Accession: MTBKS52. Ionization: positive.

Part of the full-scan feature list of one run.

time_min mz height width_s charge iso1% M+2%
5.12 128.955 4.5e1 10 - - -
5.12 112.962 1.4e1 5 - - -
5.12 258.883 7.1e0 5 - - -
5.12 318.028 1.9e1 4 - - -
5.12 169.978 1.4e1 4 - - -
5.12 351.056 1.0e1 4 - - -
5.13 102.022 1.8e1 6 - - -
5.13 143.965 8.5e0 6 - - -
5.14 596.125 5.9e1 4 - - -
5.14 191.144 3.3e1 2 - - -
5.14 133.104 1.6e1 3 - - -
5.15 130.012 1.8e1 5 - - -
5.15 553.228 1.1e1 5 - - -
5.16 640.141 1.6e1 5 - - -
5.17 112.020 1.9e1 19 - - -
5.18 186.956 3.7e1 7 - - -
5.18 607.129 2.9e1 4 - - -
5.18 336.172 8.1e0 4 - - -
5.23 550.217 3.4e1 6 - - -
5.23 105.041 2.1e1 4 - - -
5.23 156.970 1.3e1 7 - - -
5.24 263.971 2.8e1 5 - - -
5.26 128.956 4.1e1 8 - - -
5.26 130.014 2.0e1 9 - - -
5.27 154.997 1.5e1 4 - - -
5.27 829.089 7.1e0 6 - - -
5.29 593.026 1.8e1 4 - - -
5.29 111.989 1.7e1 5 - - -
5.29 1533.143 2.4e1 3 - - -
5.29 496.485 1.6e1 3 - - -
5.30 525.094 4.1e1 4 - - -
5.30 330.060 2.5e1 3 - - -
5.30 636.002 1.4e1 3 - - -
5.30 547.019 1.2e1 4 - - -
5.32 141.964 3.9e1 42 - - -
5.34 846.161 1.1e1 3 - - -
5.34 143.039 1.2e1 3 - - -
5.34 117.939 9.1e0 5 - - -
5.35 130.970 5.8e1 35 - - -
5.35 195.140 1.2e1 3 - - -
5.36 128.958 4.8e1 18 - - -
5.38 169.972 1.0e1 5 - - -
5.39 100.514 1.2e1 17 - - -
5.40 114.974 1.1e1 3 - - -
5.40 102.018 1.7e1 6 - - -
5.41 520.202 3.7e1 6 - - -
5.41 111.990 1.9e1 6 - - -
5.41 521.212 1.0e1 5 - - -
5.42 520.193 3.5e1 6 - - -
5.42 115.973 1.3e1 5 - - -
5.44 110.023 1.8e1 22 - - -
5.44 236.930 1.1e1 5 - - -
5.45 685.155 1.0e1 6 - - -
5.48 156.968 1.3e1 6 - - -
5.51 115.974 1.5e1 5 - - -
5.51 963.211 1.1e1 3 - - -
5.51 332.077 7.1e0 5 - - -
5.52 771.158 5.1e1 3 - - -
5.53 671.153 2.6e1 3 - - -
5.53 112.021 2.1e1 17 - - -
5.53 209.112 1.2e1 7 - - -
5.54 184.986 8.1e0 5 - - -
5.55 285.157 1.8e1 4 - - -
5.56 715.142 4.7e1 4 1 35 -
5.56 186.961 3.8e1 4 - - -
5.56 158.007 3.7e1 9 - - -
5.56 130.015 2.2e1 10 - - -
5.56 835.200 1.5e1 3 - - -
5.56 102.018 1.7e1 6 - - -
5.57 145.931 9.1e0 3 - - -
5.59 110.024 2.5e1 19 - - -
5.61 143.043 1.0e1 6 - - -
5.62 519.189 6.1e0 4 - - -
5.63 143.961 1.1e1 3 - - -
5.67 128.958 4.0e1 5 - - -
5.67 143.044 1.3e1 4 - - -
5.68 114.975 1.2e1 6 - - -
5.68 100.512 9.1e0 4 - - -
5.69 567.143 4.4e1 3 - - -
5.69 791.229 2.3e1 3 - - -
5.69 102.022 2.3e1 9 - - -
5.69 111.527 8.7e0 7 - - -
5.70 158.008 3.8e1 4 - - -
5.71 128.955 3.9e1 4 - - -
5.71 100.515 1.0e1 8 - - -
5.72 741.152 5.6e1 5 - - -
5.72 671.171 1.1e1 4 - - -
5.72 112.957 7.8e0 2 - - -
5.74 128.958 5.0e1 8 - - -
5.75 461.176 9.1e0 3 - - -
5.75 139.987 8.1e0 5 - - -
5.79 159.963 1.3e1 8 - - -
5.81 112.023 1.6e1 6 - - -
5.82 186.959 3.7e1 4 - - -
5.82 114.979 1.4e1 4 - - -
5.84 111.526 1.1e1 5 - - -
5.84 100.518 1.0e1 4 - - -
5.84 141.966 4.8e1 4 - - -
5.84 111.989 2.6e1 12 - - -
5.86 1571.780 7.1e0 5 - - -
5.88 1551.376 8.1e0 5 - - -
5.88 102.096 6.4e0 3 - - -
5.89 141.962 2.9e1 3 - - -
5.91 237.954 3.3e1 3 - - -
5.91 689.165 1.7e1 3 - - -
5.91 233.979 1.3e1 5 - - -
5.91 169.975 9.1e0 5 - - -
5.91 139.990 7.8e0 4 - - -
5.91 117.962 7.1e0 4 - - -
5.92 527.119 1.3e1 4 - - -
5.93 171.994 1.2e1 6 - - -
5.95 128.955 3.9e1 10 - - -
5.97 130.971 5.4e1 14 - - -
5.97 128.957 5.1e1 5 - - -
5.97 1544.174 8.1e0 4 - - -
5.98 745.149 2.2e1 3 - - -
5.98 159.965 1.1e1 5 - - -
5.98 117.968 9.1e0 3 - - -
5.98 285.168 8.1e0 4 - - -
5.98 746.179 8.1e0 4 - - -
5.99 193.121 3.1e1 4 - - -
5.99 1705.047 1.9e1 3 - - -
6.00 141.961 3.1e1 6 - - -
6.01 137.971 7.8e0 5 - - -
6.02 171.991 1.6e1 3 - - -
6.02 114.970 1.2e1 5 - - -
6.02 143.042 9.1e0 6 - - -
6.05 699.151 5.4e1 4 - - -
6.05 102.018 1.8e1 17 - - -
6.05 186.959 3.2e1 5 - - -
6.05 775.157 2.7e1 2 - - -
6.05 700.145 2.5e1 5 - - -
6.06 128.954 4.4e1 2 - - -
6.07 659.156 4.1e1 5 - - -
6.07 186.956 3.7e1 24 - - -
6.11 100.514 1.4e1 16 - - -
6.11 182.963 1.1e1 5 - - -
6.11 156.968 1.7e1 4 - - -
6.11 145.933 1.4e1 4 - - -
6.12 145.924 8.1e0 5 - - -
6.13 211.127 1.5e1 5 - - -
6.16 570.301 1.1e1 4 - - -
6.16 159.965 1.1e1 2 - - -
6.16 112.021 2.2e1 30 - - -
6.17 143.046 9.1e0 6 - - -
6.19 145.942 1.4e1 4 - - -
6.20 128.956 5.3e1 19 - - -
6.20 169.981 1.6e1 12 - - -
6.21 154.992 1.6e1 6 - - -
6.22 111.985 1.6e1 5 - - -
6.22 171.991 1.3e1 11 - - -
6.22 111.527 1.0e1 5 - - -
6.24 102.018 2.2e1 4 - - -
6.25 112.959 1.2e1 4 - - -
6.25 149.947 7.5e0 4 - - -
6.27 690.167 1.4e1 5 - - -
6.29 113.968 5.4e1 14 - - -
6.29 111.990 1.9e1 12 - - -
6.30 158.004 3.5e1 6 - - -
6.30 130.012 1.5e1 6 - - -
6.30 100.517 1.0e1 5 - - -
6.31 112.964 1.5e1 6 - - -
6.32 791.225 8.1e0 3 - - -
6.33 481.286 2.5e1 4 - - -
6.33 714.244 1.2e1 3 - - -
6.33 241.884 9.1e0 3 - - -
6.34 112.020 2.6e1 9 - - -
6.35 457.090 3.2e1 4 - - -
6.36 442.245 2.6e1 5 - - -
6.36 102.018 1.5e1 4 - - -
6.37 669.142 2.1e1 4 - - -
6.38 145.932 1.4e1 8 - - -
6.39 102.021 1.5e1 4 - - -
6.40 110.023 2.1e1 14 - - -
6.40 255.199 1.4e1 4 - - -
6.41 143.963 1.3e1 4 - - -
6.41 100.513 1.1e1 8 - - -
6.43 117.962 8.6e0 3 - - -
6.44 158.008 3.7e1 21 - - -
6.44 149.956 9.1e0 5 - - -
6.45 111.993 1.8e1 5 - - -
6.45 102.015 9.1e0 3 - - -
6.46 115.972 1.7e1 12 - - -
6.47 729.157 3.3e1 3 - - -
6.47 143.965 8.1e0 4 - - -
6.48 112.023 2.4e1 10 - - -
6.49 141.963 4.1e1 18 - - -
6.49 114.981 1.3e1 4 - - -
6.51 117.939 1.0e1 7 - - -
6.55 154.989 1.5e1 7 - - -
6.56 159.968 1.2e1 6 - - -
6.59 102.016 1.5e1 6 - - -
6.59 114.975 1.2e1 5 - - -
6.60 182.981 1.3e1 3 - - -
6.60 241.879 9.1e0 4 - - -
6.60 143.051 8.1e0 5 - - -
6.60 159.962 1.3e1 5 - - -
6.62 117.936 7.1e0 4 - - -
6.63 141.963 4.2e1 5 - - -
6.63 236.937 1.0e1 4 - - -
6.63 149.955 9.1e0 5 - - -
6.63 801.262 7.1e0 3 - - -
6.64 549.272 2.7e1 5 - - -
6.64 111.990 2.0e1 8 - - -
6.64 114.979 1.0e1 4 - - -
6.65 303.884 7.1e0 5 - - -
6.66 130.012 1.9e1 6 - - -
6.66 115.972 1.7e1 7 - - -
6.66 112.963 1.4e1 6 - - -
6.71 102.020 2.4e1 31 - - -
6.71 110.023 2.1e1 16 - - -
6.71 142.964 9.9e0 4 - - -
6.71 112.961 9.1e0 4 - - -
6.72 159.964 1.6e1 7 - - -
6.72 171.996 1.2e1 4 - - -
6.73 186.954 4.2e1 6 - - -
6.75 158.005 3.7e1 23 - - -
6.79 113.018 7.1e0 5 - - -
6.82 186.960 3.6e1 5 - - -
6.84 143.962 8.1e0 7 - - -
6.84 156.960 7.1e0 4 - - -
6.85 141.962 4.1e1 20 - - -
6.85 114.977 1.1e1 6 - - -
6.87 110.026 2.4e1 9 - - -
6.88 100.513 1.6e1 8 - - -
6.88 182.980 1.6e1 6 - - -
6.90 159.968 1.4e1 3 - - -
6.90 139.991 1.2e1 6 - - -
6.91 110.022 2.1e1 4 - - -
6.93 115.966 1.8e1 6 - - -
6.95 186.956 4.6e1 4 - - -
6.96 112.021 2.9e1 15 - - -
6.98 199.990 7.1e0 5 - - -
6.99 599.269 2.4e1 4 1 59 -
7.01 128.955 5.8e1 47 - - -
7.01 557.132 1.9e1 5 - - -
7.02 497.119 5.2e1 5 1 23 -
7.02 171.998 1.8e1 5 - - -
7.03 159.971 1.6e1 4 - - -
7.04 110.021 2.4e1 5 - - -
7.04 143.952 7.1e0 4 - - -
7.08 186.959 3.9e1 15 - - -
7.08 111.991 2.3e1 5 - - -
7.08 130.012 2.1e1 10 - - -
7.08 112.522 8.1e0 3 - - -
7.09 110.026 1.7e1 3 - - -
7.10 114.976 1.2e1 9 - - -
7.11 115.969 1.5e1 7 - - -
7.12 184.986 8.1e0 3 - - -
7.15 149.132 4.9e1 3 - - -
7.15 135.119 2.0e1 5 - - -
7.15 130.022 9.1e0 3 - - -
7.15 301.061 6.0e1 5 - - -
7.15 681.369 5.6e1 3 - - -
7.15 385.135 5.0e1 4 - - -
7.15 715.333 3.9e1 3 - - -
7.15 177.128 3.1e1 4 - - -
7.15 213.149 3.0e1 3 - - -
7.15 603.395 1.2e1 5 - - -
7.15 143.962 1.1e1 5 - - -
7.16 266.056 5.9e1 5 - - -
7.16 385.143 4.7e1 4 - - -
7.16 257.191 4.3e1 5 - - -
7.16 679.399 4.1e1 4 1 40 -
7.16 387.133 3.0e1 3 - - -
7.16 375.283 2.0e1 4 - - -
7.16 196.143 1.8e1 4 - - -
7.16 163.043 1.3e1 4 - - -
7.16 268.058 8.2e0 5 - - -
7.18 149.135 4.8e1 4 - - -
7.18 167.144 8.2e0 5 - - -
7.18 107.087 8.1e0 4 - - -
7.20 117.965 1.4e1 4 - - -
7.20 241.877 8.1e0 4 - - -
7.20 497.121 5.0e1 4 - - -
7.20 111.993 2.1e1 4 - - -
7.20 301.069 9.1e0 4 - - -
7.21 102.015 1.4e1 4 - - -
7.24 112.966 1.6e1 2 - - -
7.25 154.992 1.8e1 4 - - -
7.25 143.043 9.0e0 4 - - -
7.26 171.992 1.6e1 4 - - -
7.26 158.007 4.3e1 10 - - -
7.26 112.020 3.4e1 6 - - -
7.27 100.515 1.5e1 9 - - -
7.30 528.122 3.4e1 5 - - -
7.30 112.962 1.3e1 6 - - -
7.31 102.018 1.5e1 3 - - -
7.32 128.958 5.1e1 28 - - -
7.32 111.528 7.5e0 5 - - -
7.33 159.963 1.2e1 5 - - -
7.33 117.944 1.0e1 3 - - -
7.36 141.966 4.4e1 7 - - -
7.36 111.988 2.0e1 7 - - -
7.37 130.015 1.9e1 10 - - -
7.37 169.982 1.5e1 6 - - -
7.37 143.041 1.1e1 10 - - -
7.37 113.017 7.6e0 3 - - -
7.38 100.511 9.1e0 4 - - -
7.40 112.023 3.4e1 8 - - -
7.40 115.969 1.9e1 12 - - -
7.40 100.515 1.7e1 10 - - -
7.40 182.977 1.3e1 6 - - -
7.41 226.181 2.1e1 3 - - -
7.41 111.519 8.1e0 3 - - -
7.42 401.159 1.5e1 4 - - -
7.42 127.047 6.9e0 3 - - -
7.44 130.012 2.3e1 8 - - -
7.45 112.019 3.3e1 10 - - -
7.45 126.963 1.1e1 3 - - -
7.46 186.958 5.0e1 6 - - -
7.47 111.992 2.0e1 3 - - -
7.47 111.526 1.0e1 3 - - -
7.48 125.971 7.1e0 4 - - -
7.48 130.973 5.8e1 13 - - -
7.48 117.960 7.1e0 5 - - -
7.50 145.931 1.2e1 6 - - -
7.50 121.107 7.1e0 3 - - -
7.51 241.874 1.0e1 4 - - -
7.52 294.120 1.8e1 5 - - -
7.52 510.176 1.3e1 3 - - -
7.53 323.073 5.1e1 7 - - -
7.53 128.955 4.8e1 8 - - -
7.53 285.062 2.4e1 3 - - -
7.53 169.981 1.7e1 4 - - -
7.53 147.119 5.9e1 5 - - -
7.53 111.989 1.9e1 6 - - -
7.55 525.103 9.1e0 4 - - -
7.57 255.066 1.0e1 3 - - -
7.58 296.222 5.5e1 5 - - -
7.58 133.103 2.6e1 5 - - -
7.58 175.075 7.1e0 6 - - -
7.59 354.226 5.6e1 5 - - -
7.59 177.128 3.1e1 4 - - -
7.59 125.100 1.0e1 6 - - -
7.59 195.584 7.1e0 5 - - -
7.59 186.959 3.9e1 12 - - -
7.59 159.122 3.0e1 5 - - -
7.59 196.144 2.6e1 5 - - -
7.59 115.967 1.6e1 6 - - -
7.60 685.405 4.7e1 3 - - -
7.60 683.436 3.2e1 5 - - -
7.60 267.056 2.8e1 5 - - -
7.60 348.265 2.0e1 5 - - -
7.60 143.962 9.1e0 3 - - -
7.61 376.292 5.8e1 4 1 29 -
7.61 149.135 5.7e1 6 - - -
7.61 369.183 2.3e1 4 - - -
7.61 389.154 1.9e1 5 - - -
7.61 308.084 1.9e1 2 - - -
7.61 365.178 1.3e1 4 - - -
7.62 362.277 3.6e1 6 - - -
7.63 147.122 2.1e1 5 - - -
7.63 139.991 1.1e1 5 - - -
7.65 102.018 1.5e1 6 - - -
7.68 180.146 2.9e1 4 - - -
7.69 237.148 2.1e1 5 - - -
7.69 119.090 1.9e1 3 - - -
7.69 137.139 1.8e1 3 - - -
7.70 112.963 1.5e1 6 - - -
7.70 270.080 1.2e1 4 - - -
7.70 121.106 1.1e1 5 - - -
7.70 453.264 2.1e1 3 - - -
7.71 279.082 5.8e1 5 - - -
7.71 162.136 2.3e1 3 - - -
7.71 149.136 7.1e0 3 - - -
7.73 100.514 1.6e1 8 - - -
7.73 297.083 9.5e0 4 - - -
7.73 113.019 8.1e0 4 - - -
7.74 154.984 2.0e1 5 - - -
7.74 143.049 1.2e1 3 - - -
7.75 112.021 3.9e1 39 - - -
7.75 145.938 1.8e1 6 - - -
7.75 552.302 1.3e1 7 - - -
7.75 156.964 9.1e0 6 - - -
7.76 102.021 1.7e1 4 - - -
7.76 182.970 1.6e1 5 - - -
7.77 111.986 2.3e1 9 - - -
7.77 130.010 1.9e1 3 - - -
7.77 184.981 1.0e1 7 - - -
7.77 143.960 1.0e1 3 - - -
7.78 112.525 7.1e0 4 - - -
7.80 111.525 1.3e1 6 - - -
7.81 115.974 1.9e1 6 - - -
7.81 158.008 3.6e1 7 - - -
7.81 115.966 1.5e1 3 - - -
7.81 140.996 9.3e0 4 - - -
7.82 128.956 5.0e1 17 - - -
7.83 100.512 1.4e1 4 - - -
7.83 139.991 1.3e1 7 - - -
7.83 102.015 1.1e1 4 - - -
7.84 130.016 2.8e1 10 - - -
7.84 111.989 2.4e1 5 - - -
7.84 159.966 1.7e1 7 - - -
7.84 139.996 1.5e1 7 - - -
7.84 199.993 8.1e0 5 - - -
7.85 171.995 1.4e1 13 - - -
7.85 147.965 1.0e1 3 - - -
7.85 208.941 7.1e0 5 - - -
7.86 159.971 1.6e1 5 - - -
